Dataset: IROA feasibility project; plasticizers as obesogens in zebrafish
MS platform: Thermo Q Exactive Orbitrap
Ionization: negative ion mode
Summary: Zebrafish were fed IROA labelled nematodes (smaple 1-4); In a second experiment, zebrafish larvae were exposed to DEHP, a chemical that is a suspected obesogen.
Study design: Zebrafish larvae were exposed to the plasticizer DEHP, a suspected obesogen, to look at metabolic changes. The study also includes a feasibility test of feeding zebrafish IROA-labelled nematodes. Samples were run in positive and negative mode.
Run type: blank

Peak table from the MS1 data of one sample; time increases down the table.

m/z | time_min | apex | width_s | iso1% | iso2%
92.025 | 10.28 | 2.6e4 | 7 | - | -
78.958 | 10.28 | 1.1e4 | 31 | - | -
192.928 | 10.28 | 6.5e3 | 6 | - | -
213.113 | 10.29 | 1.2e4 | 3 | - | -
259.876 | 10.30 | 6.4e3 | 2 | - | -
281.003 | 10.30 | 1.8e4 | 8 | - | -
180.030 | 10.30 | 1.3e4 | 8 | - | -
198.029 | 10.31 | 9.6e3 | 4 | - | -
264.012 | 10.31 | 3.1e4 | 8 | - | -
332.001 | 10.31 | 1.0e4 | 6 | - | -
124.052 | 10.32 | 7.1e3 | 3 | - | -
181.001 | 10.33 | 7.1e3 | 7 | - | -
164.836 | 10.34 | 6.9e3 | 2 | - | -
198.894 | 10.34 | 6.9e3 | 3 | - | -
90.999 | 10.35 | 1.4e4 | 7 | - | -
240.911 | 10.35 | 6.3e3 | 1 | - | -
225.113 | 10.36 | 8.0e3 | 3 | - | -
84.990 | 10.40 | 1.4e4 | 35 | - | -
449.277 | 10.40 | 2.6e4 | 2 | 25 | -
439.247 | 10.40 | 8.6e3 | 2 | - | -
136.932 | 10.41 | 8.2e3 | 3 | - | -
211.097 | 10.43 | 2.0e4 | 3 | - | -
188.933 | 10.43 | 6.3e3 | 5 | - | -
83.036 | 10.44 | 1.2e4 | 14 | - | -
191.946 | 10.44 | 6.8e3 | 2 | - | -
119.010 | 10.45 | 9.5e3 | 6 | - | -
237.111 | 10.45 | 7.0e3 | 2 | - | -
90.999 | 10.46 | 1.3e4 | 5 | - | -
504.866 | 10.47 | 6.3e3 | 6 | - | -
112.989 | 10.47 | 2.1e4 | 10 | - | -
107.036 | 10.48 | 7.2e3 | 3 | - | -
145.051 | 10.48 | 6.4e3 | 4 | - | -
122.036 | 10.48 | 6.1e3 | 1 | - | -
439.247 | 10.48 | 2.6e4 | 2 | 24 | 29
92.025 | 10.49 | 2.7e4 | 10 | - | -
368.888 | 10.49 | 9.5e3 | 125 | - | -
136.051 | 10.49 | 6.6e3 | 2 | - | -
466.264 | 10.49 | 5.9e3 | 3 | - | -
436.877 | 10.50 | 6.5e3 | 5 | - | -
171.103 | 10.52 | 1.6e4 | 3 | - | -
